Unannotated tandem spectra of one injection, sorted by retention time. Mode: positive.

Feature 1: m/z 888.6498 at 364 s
Mass,RelativeIntensity
104.0813,24.0
184.0542,16.9
368.0417,16.3
482.3616,24.2
483.3569,17.6
502.4904,15.9
510.3928,28.4
520.5095,49.5
521.5101,15.1
888.6498,100.0

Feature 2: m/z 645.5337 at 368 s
Mass,RelativeIntensity
262.2416,23.7
264.2555,92.9
265.2578,16.3
280.2512,34.4
500.4833,20.3
502.4935,92.0
503.5006,44.8
518.4893,28.9
520.5076,100.0
521.5102,38.5

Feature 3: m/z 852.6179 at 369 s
Mass,RelativeIntensity
155.1597,7.6
163.1309,5.8
357.2042,5.7
399.3126,6.1
415.3180,6.2
428.3251,6.3
665.5790,6.0
667.6007,100.0
668.6086,64.9
669.6149,13.8

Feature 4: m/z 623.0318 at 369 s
Mass,RelativeIntensity
393.9636,18.6
413.9699,13.3
415.9662,13.9
455.9838,16.7
475.9912,20.8
477.9855,36.6
540.0040,85.2
541.0071,12.0
558.0148,30.5
623.0319,100.0

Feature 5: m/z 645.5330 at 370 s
Mass,RelativeIntensity
262.2403,17.0
264.2553,74.5
265.2589,18.1
280.2502,39.1
500.4801,17.4
502.4959,100.0
503.5016,33.2
518.4927,27.0
520.5053,92.6
521.5092,36.7

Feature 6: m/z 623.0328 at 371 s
Mass,RelativeIntensity
393.9651,22.3
413.9718,11.6
415.9668,11.8
455.9823,15.6
475.9907,20.0
477.9861,32.7
540.0037,88.4
541.0079,10.2
558.0151,30.1
623.0316,100.0

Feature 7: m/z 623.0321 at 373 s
Mass,RelativeIntensity
331.9443,9.4
393.9645,16.9
413.9706,10.0
415.9672,11.5
455.9848,13.9
475.9887,16.3
477.9852,29.1
540.0043,77.2
558.0154,26.2
623.0314,100.0

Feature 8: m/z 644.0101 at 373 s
Mass,RelativeIntensity
264.2567,81.3
265.2599,20.3
280.2519,37.3
500.4799,27.7
502.4966,100.0
503.5013,43.3
518.4888,29.6
519.4917,15.9
520.5060,93.8
521.5088,32.7

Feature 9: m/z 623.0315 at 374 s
Mass,RelativeIntensity
393.9647,19.0
413.9697,11.5
415.9657,10.9
455.9834,16.2
475.9904,20.5
477.9851,31.7
540.0043,85.9
541.0059,10.0
558.0151,26.5
623.0320,100.0

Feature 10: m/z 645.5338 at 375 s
Mass,RelativeIntensity
262.2386,12.6
264.2561,51.0
265.2583,13.9
280.2542,28.4
500.4803,18.8
502.4950,80.8
503.4988,36.8
518.4916,15.8
520.5062,100.0
521.5125,42.9

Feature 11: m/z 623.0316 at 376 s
Mass,RelativeIntensity
393.9644,13.8
413.9708,9.7
415.9665,9.2
455.9832,13.6
475.9897,15.5
477.9858,28.6
540.0051,78.3
541.0076,8.1
558.0148,25.5
623.0319,100.0

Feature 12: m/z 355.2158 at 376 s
Mass,RelativeIntensity
106.0592,9.5
107.0611,16.4
206.0387,9.5
225.1124,9.5
230.1273,9.5
324.3143,16.5
340.3488,18.8
353.3486,16.6
355.2171,100.0

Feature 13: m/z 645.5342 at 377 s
Mass,RelativeIntensity
262.2415,15.1
264.2566,64.1
265.2595,11.3
280.2521,27.8
500.4767,19.9
502.4958,100.0
503.4988,27.5
518.4894,21.6
520.5078,84.1
521.5101,29.3

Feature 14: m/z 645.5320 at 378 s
Mass,RelativeIntensity
262.2393,19.1
264.2558,64.0
265.2595,19.5
280.2519,38.9
500.4800,24.8
502.4954,94.6
503.5007,41.8
518.4888,19.3
520.5065,100.0
521.5085,32.2

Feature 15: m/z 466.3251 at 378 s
Mass,RelativeIntensity
154.9880,5.4
262.9096,6.9
264.2561,4.4
294.3061,100.0
295.3089,33.3
311.3481,4.3
312.3136,24.0
392.2905,11.4
448.3128,7.3
464.2393,4.5

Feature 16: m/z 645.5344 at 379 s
Mass,RelativeIntensity
262.2426,25.0
264.2559,87.4
265.2603,18.9
280.2529,43.0
500.4766,21.7
502.4951,100.0
503.4967,35.8
518.4895,22.1
520.5055,95.0
521.5108,41.1

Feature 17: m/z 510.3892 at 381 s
Mass,RelativeIntensity
71.0415,3.9
85.0720,4.5
86.0679,7.9
104.0811,100.0
105.0831,7.4
124.9751,23.1
184.0546,88.9
185.0587,6.4
492.3750,4.2
510.3877,63.7

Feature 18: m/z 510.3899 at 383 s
Mass,RelativeIntensity
86.0662,6.0
104.0808,100.0
124.9775,17.7
166.0445,8.1
184.0557,58.8
185.0628,5.6
427.1493,6.4
431.1677,5.1
510.3885,82.1

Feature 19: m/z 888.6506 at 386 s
Mass,RelativeIntensity
104.0808,55.2
184.0547,40.6
368.0421,20.2
482.3565,21.1
502.4988,23.1
510.3877,22.8
518.4925,18.7
520.5054,55.6
521.5082,19.2
888.6506,100.0

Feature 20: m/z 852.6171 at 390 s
Mass,RelativeIntensity
98.9575,8.7
99.0896,7.8
184.0544,13.4
253.2801,8.7
425.2937,9.3
428.3117,7.8
665.5897,8.7
667.6036,100.0
668.6028,41.0
669.6056,13.2

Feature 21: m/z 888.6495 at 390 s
Mass,RelativeIntensity
104.0806,43.0
184.0540,21.6
350.0314,21.9
368.0455,19.7
482.3548,19.8
502.5007,21.5
510.3878,25.8
520.5027,50.0
521.5066,19.7
888.6513,100.0

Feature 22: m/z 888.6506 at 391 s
Mass,RelativeIntensity
104.0806,56.0
184.0545,20.0
350.0320,17.8
368.0444,27.6
482.3642,25.2
502.4923,38.5
518.4872,16.0
520.5059,69.4
521.5107,25.9
888.6500,100.0

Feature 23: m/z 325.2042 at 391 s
Mass,RelativeIntensity
80.9184,23.7
140.8962,16.8
145.0825,16.8
163.0104,15.7
185.1941,16.4
186.2024,100.0
200.0557,18.0
222.8835,25.7
264.2515,36.8
282.3023,22.6

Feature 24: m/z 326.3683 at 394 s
Mass,RelativeIntensity
154.9806,4.0
186.2033,30.5
324.3102,4.0
326.3693,100.0

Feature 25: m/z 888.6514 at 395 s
Mass,RelativeIntensity
104.0809,59.2
184.0563,34.6
368.0437,19.8
482.3569,34.0
502.4942,38.2
510.3914,23.9
518.4882,17.2
520.5031,60.0
521.5087,30.4
888.6503,100.0

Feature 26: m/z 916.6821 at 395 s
Mass,RelativeIntensity
104.0814,33.4
105.0845,9.9
184.0561,20.9
186.0612,6.6
491.2542,6.7
510.3913,81.2
511.3902,26.9
548.5428,17.1
898.6659,6.5
916.6810,100.0

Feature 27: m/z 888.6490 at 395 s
Mass,RelativeIntensity
104.0809,36.6
184.0554,27.5
368.0430,15.0
482.3552,26.7
502.4933,18.4
510.3911,25.0
518.4916,16.5
520.5073,41.6
521.5076,26.7
888.6509,100.0

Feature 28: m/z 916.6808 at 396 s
Mass,RelativeIntensity
104.0806,33.7
154.9898,4.9
184.0546,14.6
491.2626,6.3
492.3793,6.7
510.3889,43.8
511.3972,12.3
550.5523,5.2
572.3426,12.0
916.6801,100.0

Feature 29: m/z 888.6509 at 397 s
Mass,RelativeIntensity
104.0811,53.5
184.0540,28.6
368.0450,18.9
482.3596,31.5
502.4958,28.3
510.3893,22.5
518.4916,22.1
520.5084,67.3
521.5112,17.7
888.6512,100.0

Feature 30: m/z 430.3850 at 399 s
Mass,RelativeIntensity
81.0417,3.7
85.0002,53.8
86.0030,4.3
144.0796,6.2
267.2594,4.5
311.2850,100.0
312.2881,24.9
369.2908,6.0
428.3682,34.6
430.3855,9.0

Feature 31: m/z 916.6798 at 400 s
Mass,RelativeIntensity
104.0799,37.1
154.9851,5.9
184.0553,25.9
368.0377,17.2
510.3892,56.2
511.3976,21.6
531.5258,6.6
546.5218,6.0
548.5373,10.4
916.6832,100.0

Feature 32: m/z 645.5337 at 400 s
Mass,RelativeIntensity
262.2418,16.1
264.2558,84.2
265.2603,15.2
280.2523,35.9
500.4792,22.1
502.4956,89.5
503.4989,32.6
518.4905,18.8
520.5054,100.0
521.5080,33.5

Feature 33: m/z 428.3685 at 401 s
Mass,RelativeIntensity
85.0008,82.5
90.9484,3.6
109.0755,4.4
144.0789,16.6
249.2432,4.1
311.2850,55.9
312.2881,12.0
369.2917,20.9
370.2950,4.5
428.3681,100.0

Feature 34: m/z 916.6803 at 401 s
Mass,RelativeIntensity
104.0817,39.4
184.0537,26.7
368.0463,5.6
493.3810,6.1
510.3885,77.1
511.3952,22.0
548.5404,11.0
572.3411,6.0
898.6542,5.7
916.6855,100.0

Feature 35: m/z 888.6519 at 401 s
Mass,RelativeIntensity
104.0803,53.7
184.0545,20.4
350.0331,20.8
368.0411,23.6
482.3574,36.2
502.4958,31.5
510.3924,30.6
520.5037,64.1
521.5095,22.7
888.6501,100.0

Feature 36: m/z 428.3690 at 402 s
Mass,RelativeIntensity
83.0581,7.3
85.0006,100.0
85.0749,6.6
90.9509,6.6
109.0759,9.6
144.0814,20.8
267.2549,10.5
311.2852,57.5
369.2931,20.8
428.3675,90.7

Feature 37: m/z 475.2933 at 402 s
Mass,RelativeIntensity
251.0341,100.0
252.0379,15.9
269.0446,4.0
307.1002,89.6
308.1023,19.7
363.1638,91.9
364.1685,19.6
365.1644,3.6
419.2305,9.9
475.2964,3.7

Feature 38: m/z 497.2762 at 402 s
Mass,RelativeIntensity
136.0512,2.9
184.0571,4.0
222.8717,3.2
253.0428,3.3
339.1821,3.2
441.2121,31.4
442.2212,6.3
443.2198,3.0
497.2752,100.0

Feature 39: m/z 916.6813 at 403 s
Mass,RelativeIntensity
104.0804,44.7
184.0529,20.2
222.0752,5.5
333.2385,5.3
510.3903,62.4
511.3921,22.8
548.5359,8.1
572.3475,11.3
899.6700,5.4
916.6766,100.0

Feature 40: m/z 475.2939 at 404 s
Mass,RelativeIntensity
147.0971,3.4
251.0335,100.0
252.0380,11.4
269.0432,4.0
307.0986,78.8
308.1019,15.1
363.1639,59.5
364.1684,19.6
419.2332,3.4

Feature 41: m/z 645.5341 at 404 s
Mass,RelativeIntensity
262.2398,26.7
264.2567,87.1
265.2596,17.7
280.2516,35.5
500.4824,25.8
502.4961,91.3
503.4988,43.4
518.4903,21.6
520.5048,100.0
521.5073,32.6

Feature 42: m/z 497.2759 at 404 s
Mass,RelativeIntensity
158.9444,12.6
268.1068,5.9
355.2314,5.8
359.1801,7.5
385.1418,11.9
437.1777,5.6
441.2081,27.9
442.2129,17.3
477.8190,5.6
497.2774,100.0

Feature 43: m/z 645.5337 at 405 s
Mass,RelativeIntensity
262.2398,10.9
264.2559,80.6
280.2525,36.0
500.4823,21.9
501.4818,11.0
502.4955,90.4
503.5004,37.5
518.4909,24.3
520.5073,100.0
521.5078,29.5

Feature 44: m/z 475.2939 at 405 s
Mass,RelativeIntensity
104.0826,7.2
251.0321,98.9
252.0341,11.6
269.0447,8.1
307.1003,100.0
308.1044,27.4
363.1644,82.1
364.1695,26.6
365.1732,4.6
419.2345,6.7

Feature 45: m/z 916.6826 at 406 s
Mass,RelativeIntensity
104.0806,33.9
184.0548,25.1
325.2054,9.0
333.2332,6.5
491.2597,11.5
492.3736,7.0
510.3904,77.6
511.3915,11.0
898.6713,12.4
916.6826,100.0

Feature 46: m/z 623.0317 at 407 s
Mass,RelativeIntensity
331.9446,10.8
393.9647,20.1
413.9705,13.2
415.9672,12.1
455.9831,15.3
475.9903,19.9
477.9853,33.6
540.0043,91.8
558.0150,29.4
623.0323,100.0

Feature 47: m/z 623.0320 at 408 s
Mass,RelativeIntensity
331.9448,9.8
393.9637,20.4
413.9724,12.7
415.9656,13.7
455.9840,18.4
475.9900,18.5
477.9855,34.2
540.0038,81.6
558.0157,29.8
623.0314,100.0

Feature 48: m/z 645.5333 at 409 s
Mass,RelativeIntensity
262.2397,16.1
264.2555,85.9
265.2584,17.1
280.2527,33.7
500.4789,25.1
502.4948,91.7
503.5011,42.8
518.4917,28.1
520.5071,100.0
521.5130,46.2

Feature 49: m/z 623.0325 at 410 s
Mass,RelativeIntensity
393.9641,20.0
413.9700,12.3
415.9668,12.0
455.9822,17.9
475.9904,19.0
477.9856,31.2
540.0041,84.2
541.0078,11.5
558.0141,28.2
623.0316,100.0

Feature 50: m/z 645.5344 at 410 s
Mass,RelativeIntensity
262.2401,13.7
264.2567,63.8
265.2584,16.7
280.2519,32.1
500.4797,28.6
502.4958,75.9
503.5001,26.1
518.4907,20.8
520.5058,100.0
521.5092,30.6

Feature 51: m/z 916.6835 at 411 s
Mass,RelativeIntensity
104.0815,45.0
184.0565,35.6
510.3875,41.4
511.3885,8.1
530.5236,7.6
548.5416,10.4
549.5467,7.6
572.3440,9.5
898.6671,11.5
916.6806,100.0

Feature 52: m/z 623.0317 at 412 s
Mass,RelativeIntensity
393.9643,18.7
413.9720,10.0
415.9671,9.1
455.9835,12.6
475.9913,18.1
477.9862,32.8
540.0048,84.8
541.0085,10.6
558.0153,27.1
623.0320,100.0

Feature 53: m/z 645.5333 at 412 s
Mass,RelativeIntensity
262.2398,21.4
264.2570,89.8
265.2594,20.5
280.2517,48.0
500.4822,22.2
502.4953,100.0
503.4988,57.8
518.4901,25.9
520.5045,98.4
521.5116,47.2

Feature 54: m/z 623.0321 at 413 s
Mass,RelativeIntensity
331.9449,13.8
393.9646,20.5
413.9708,12.4
415.9667,12.6
455.9833,17.4
475.9892,21.4
477.9856,35.2
540.0042,91.5
558.0148,30.4
623.0316,100.0

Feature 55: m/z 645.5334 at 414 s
Mass,RelativeIntensity
262.2385,17.3
264.2557,85.2
280.2524,38.7
500.4785,27.1
502.4942,100.0
503.5002,36.8
518.4910,23.4
520.5067,89.7
521.5106,46.8
522.5199,14.1

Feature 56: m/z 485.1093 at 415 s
Mass,RelativeIntensity
136.9070,1.4
264.8777,1.1
405.9939,1.0
481.2592,1.0
485.1096,100.0

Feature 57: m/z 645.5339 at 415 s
Mass,RelativeIntensity
262.2408,17.0
264.2561,70.5
280.2510,24.2
500.4801,26.2
502.4961,86.1
503.5010,32.9
518.4913,24.2
520.5074,100.0
521.5086,32.4
522.5181,16.7

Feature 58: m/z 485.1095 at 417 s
Mass,RelativeIntensity
154.9894,6.8
182.0684,5.9
184.0593,5.8
197.0265,5.8
264.2586,7.5
331.1870,6.3
375.2884,5.9
481.2683,6.6
483.3549,6.6
485.1085,100.0

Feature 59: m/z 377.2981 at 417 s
Mass,RelativeIntensity
121.0758,6.0
123.0562,30.6
147.0937,8.2
179.1254,100.0
180.1310,13.0
193.1442,5.9
321.2331,36.7
322.2410,9.2
375.2085,8.3
377.2980,60.2

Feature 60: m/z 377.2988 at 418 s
Mass,RelativeIntensity
95.0577,19.3
123.0570,78.0
124.0594,9.9
133.0777,10.0
159.0972,16.9
179.1248,60.4
321.2317,70.6
322.2404,13.5
359.2892,10.4
377.2982,100.0

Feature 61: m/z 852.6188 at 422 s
Mass,RelativeIntensity
127.1244,4.5
173.0056,5.0
183.1911,5.2
184.0551,9.2
425.2970,10.4
428.3098,6.0
667.5023,4.6
667.6025,100.0
668.6028,50.2
669.6109,17.0

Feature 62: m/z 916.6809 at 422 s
Mass,RelativeIntensity
104.0803,34.2
184.0553,20.8
333.2351,58.3
334.2336,8.3
495.2880,17.3
510.3878,35.4
511.3976,10.0
546.5203,6.1
898.6753,6.0
916.6843,100.0

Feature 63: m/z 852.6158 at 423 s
Mass,RelativeIntensity
85.0732,18.5
99.0914,4.1
127.1286,6.2
183.1914,4.1
184.0581,16.7
428.3073,8.9
665.5977,4.3
667.6043,100.0
668.6085,45.5
669.6118,10.6

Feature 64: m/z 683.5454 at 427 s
Mass,RelativeIntensity
350.7509,3.5
353.2589,100.0
354.2608,27.1
355.1825,11.2

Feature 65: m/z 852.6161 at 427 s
Mass,RelativeIntensity
85.0720,6.4
127.1265,5.9
155.1581,7.2
184.0561,13.2
211.2257,5.3
425.2957,9.9
428.3113,6.5
667.6038,100.0
668.6063,51.6
669.6140,9.5

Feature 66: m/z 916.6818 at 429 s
Mass,RelativeIntensity
104.0803,21.7
184.0556,26.1
333.2336,100.0
334.2359,16.8
495.2953,16.4
496.2954,6.6
510.3903,51.2
511.3951,20.0
898.6612,7.9
916.6794,84.3

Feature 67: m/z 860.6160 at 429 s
Mass,RelativeIntensity
104.0810,66.9
184.0561,54.3
482.3582,58.3
483.3618,14.6
544.3143,16.7
673.5868,7.8
842.6055,21.0
843.6335,9.6
858.6037,9.7
860.6223,100.0

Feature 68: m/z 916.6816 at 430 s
Mass,RelativeIntensity
104.0815,21.2
161.1128,6.6
184.0560,20.4
333.2327,100.0
334.2365,16.5
495.2916,17.2
496.2977,6.8
510.3885,26.8
511.3918,13.0
916.6823,67.5

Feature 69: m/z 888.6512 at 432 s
Mass,RelativeIntensity
104.0812,46.2
184.0564,30.3
368.0441,22.8
482.3565,17.0
502.4979,18.9
510.3864,23.1
518.4894,22.5
520.5049,68.6
521.5114,23.7
888.6476,100.0

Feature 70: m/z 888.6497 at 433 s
Mass,RelativeIntensity
104.0811,67.4
184.0564,33.2
368.0423,20.9
482.3586,25.7
502.4943,16.4
510.3902,21.9
518.4931,17.3
520.5076,72.4
521.5074,26.0
888.6479,100.0

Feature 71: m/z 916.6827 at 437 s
Mass,RelativeIntensity
104.0819,26.6
184.0547,17.4
333.2326,100.0
334.2355,10.5
495.2901,17.0
496.2904,5.6
510.3924,34.1
511.3943,12.2
572.3481,7.5
916.6834,60.8

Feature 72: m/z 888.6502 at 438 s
Mass,RelativeIntensity
104.0810,71.1
184.0548,41.6
368.0447,23.1
482.3565,37.2
502.4960,29.4
510.3893,35.8
520.5063,84.7
521.5115,23.8
522.5183,17.1
888.6502,100.0

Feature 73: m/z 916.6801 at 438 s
Mass,RelativeIntensity
104.0811,33.1
184.0561,20.0
333.2338,100.0
334.2373,19.5
495.2899,18.5
510.3888,38.7
511.3935,12.1
548.5413,6.9
898.6670,6.8
916.6818,71.5

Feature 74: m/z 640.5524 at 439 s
Mass,RelativeIntensity
84.9994,19.0
262.2414,27.0
264.2561,23.1
280.2523,18.5
297.1942,22.0
500.4775,52.8
502.4955,31.8
518.4888,43.4
520.5059,23.7
640.5526,100.0

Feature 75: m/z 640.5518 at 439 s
Mass,RelativeIntensity
84.9997,15.6
262.2412,30.8
264.2553,28.6
280.2523,17.1
297.1960,23.5
500.4833,38.0
502.4959,26.4
518.4927,38.7
520.5075,34.0
640.5523,100.0

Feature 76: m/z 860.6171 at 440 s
Mass,RelativeIntensity
104.0808,48.1
184.0543,54.3
482.3588,57.7
483.3575,18.9
544.3095,8.8
673.5879,8.4
790.5684,11.4
842.6019,11.9
858.5801,9.0
860.6204,100.0

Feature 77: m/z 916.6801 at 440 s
Mass,RelativeIntensity
104.0814,37.3
184.0551,22.2
333.2331,100.0
334.2385,21.6
495.2899,16.5
510.3898,59.4
511.3889,13.2
548.5452,8.1
898.6644,9.1
916.6817,94.3

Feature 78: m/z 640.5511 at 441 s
Mass,RelativeIntensity
84.9996,15.1
262.2425,28.7
264.2563,21.9
280.2501,22.2
297.1971,23.0
500.4772,37.6
502.4968,31.3
518.4881,41.7
520.5073,27.3
640.5504,100.0

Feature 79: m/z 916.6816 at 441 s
Mass,RelativeIntensity
104.0807,53.4
184.0557,28.9
333.2332,100.0
334.2381,20.4
495.2924,24.5
496.2912,7.2
510.3885,45.2
511.3968,13.0
548.5430,7.1
916.6816,96.1

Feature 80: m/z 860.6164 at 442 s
Mass,RelativeIntensity
104.0814,54.8
184.0550,54.1
482.3564,60.9
483.3583,13.2
544.3189,11.2
673.5733,10.9
732.5027,12.7
790.5710,11.3
842.6161,10.9
860.6175,100.0

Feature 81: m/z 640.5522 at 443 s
Mass,RelativeIntensity
262.2393,20.0
264.2556,21.7
280.2512,21.0
297.1949,23.7
500.4781,38.8
501.4847,13.3
502.4964,28.7
518.4907,42.6
520.5089,21.9
640.5522,100.0

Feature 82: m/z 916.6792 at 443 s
Mass,RelativeIntensity
104.0810,35.9
184.0545,27.5
333.2313,86.5
334.2365,23.9
495.2953,27.3
510.3894,50.1
511.3952,10.4
548.5391,6.9
572.3408,9.7
916.6837,100.0

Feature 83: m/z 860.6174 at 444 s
Mass,RelativeIntensity
104.0808,56.2
184.0553,59.7
482.3568,73.1
483.3630,18.5
544.3125,11.8
673.5782,9.6
731.5059,7.7
842.6037,8.8
858.5804,7.6
860.6185,100.0

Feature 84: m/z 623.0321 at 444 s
Mass,RelativeIntensity
393.9639,16.0
413.9720,12.1
415.9672,11.1
455.9828,15.3
475.9893,18.6
477.9857,29.5
540.0043,82.9
541.0078,11.1
558.0158,28.6
623.0317,100.0

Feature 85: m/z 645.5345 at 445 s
Mass,RelativeIntensity
262.2406,23.0
264.2556,70.5
280.2524,30.2
500.4806,32.9
502.4943,100.0
503.4988,40.0
518.4866,31.5
520.5072,91.0
521.5092,40.1
522.5226,79.7

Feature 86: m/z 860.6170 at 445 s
Mass,RelativeIntensity
104.0809,26.3
184.0555,58.2
482.3604,54.4
483.3589,16.6
544.3184,13.5
553.2562,10.9
673.5787,8.2
731.5045,9.6
858.5809,8.0
860.6161,100.0

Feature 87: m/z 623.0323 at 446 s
Mass,RelativeIntensity
331.9452,10.0
393.9645,16.3
413.9714,11.1
415.9671,10.6
455.9837,16.4
475.9900,19.1
477.9853,30.8
540.0043,80.1
558.0153,24.0
623.0320,100.0

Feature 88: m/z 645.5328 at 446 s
Mass,RelativeIntensity
264.2562,79.8
280.2515,36.7
500.4815,46.9
502.4965,100.0
503.4989,35.3
518.4901,30.4
520.5058,93.5
521.5083,34.0
522.5230,92.5
523.5243,31.5

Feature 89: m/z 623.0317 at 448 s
Mass,RelativeIntensity
393.9639,18.4
413.9720,12.6
415.9663,12.1
455.9831,17.0
475.9907,19.6
477.9858,33.9
540.0042,88.2
541.0071,10.7
558.0155,29.4
623.0319,100.0

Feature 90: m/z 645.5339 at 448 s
Mass,RelativeIntensity
264.2564,74.0
280.2531,28.3
500.4786,38.8
502.4958,81.5
503.4992,27.0
518.4894,33.8
520.5051,100.0
521.5095,34.7
522.5216,75.9
523.5247,24.0

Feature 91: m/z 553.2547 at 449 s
Mass,RelativeIntensity
123.0176,5.4
130.0059,5.1
343.1924,6.8
419.1765,11.5
499.3614,9.7
550.6283,47.3
551.5558,5.2
551.6265,16.2
553.2548,100.0

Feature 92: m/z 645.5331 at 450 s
Mass,RelativeIntensity
264.2563,74.1
280.2529,36.6
500.4801,45.8
502.4951,95.4
503.4986,33.3
518.4908,45.8
520.5075,100.0
521.5096,50.4
522.5210,96.6
523.5244,31.5

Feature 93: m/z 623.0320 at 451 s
Mass,RelativeIntensity
331.9456,10.4
393.9642,18.9
413.9709,12.2
455.9824,15.6
475.9887,17.6
477.9859,28.6
540.0040,80.5
541.0073,11.4
558.0142,26.5
623.0318,100.0

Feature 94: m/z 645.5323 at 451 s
Mass,RelativeIntensity
264.2564,64.1
280.2515,33.2
500.4798,36.2
502.4957,71.2
503.5022,31.1
518.4932,26.8
520.5046,67.7
521.5095,32.1
522.5226,100.0
523.5252,27.0

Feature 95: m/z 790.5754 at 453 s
Mass,RelativeIntensity
86.0672,14.5
146.9611,20.8
184.0542,100.0
587.5466,7.4
607.5019,19.9
608.5100,11.7
731.5021,73.5
732.5009,43.2
733.5148,12.4
790.5743,37.4

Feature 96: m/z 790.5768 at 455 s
Mass,RelativeIntensity
111.0891,6.0
146.9608,23.9
184.0559,100.0
607.5105,19.2
608.5069,10.4
731.5007,95.8
732.5029,25.9
733.5102,14.6
788.5883,9.3
790.5778,55.4

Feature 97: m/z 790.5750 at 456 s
Mass,RelativeIntensity
146.9606,32.4
184.0547,100.0
585.5275,15.1
607.5071,22.4
608.5093,16.7
731.5003,76.5
732.5041,49.5
733.5129,13.5
734.5285,7.1
790.5769,57.6

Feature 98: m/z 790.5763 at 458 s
Mass,RelativeIntensity
146.9601,22.4
184.0557,100.0
272.1284,5.4
585.5186,12.7
607.5079,15.5
608.5138,11.9
731.5023,53.8
732.5024,31.5
733.5095,9.0
790.5768,38.5

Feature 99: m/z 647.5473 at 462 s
Mass,RelativeIntensity
264.2560,31.7
265.2579,6.2
280.2517,18.4
502.4944,42.3
503.5001,16.8
519.4924,7.5
520.5079,45.7
521.5101,16.3
522.5219,100.0
523.5260,41.6

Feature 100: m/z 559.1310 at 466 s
Mass,RelativeIntensity
149.0212,1.0
158.9435,1.5
220.9151,1.1
286.9908,1.3
355.0668,1.1
357.0640,1.6
424.2221,1.0
461.3594,1.0
557.4115,1.3
559.1290,100.0

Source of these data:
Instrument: maXis
Sample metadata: run type: blank; method: C18 reverse phase, ESI positive, maXis
Dataset: Sarcophyton coral samples from Palau
MassIVE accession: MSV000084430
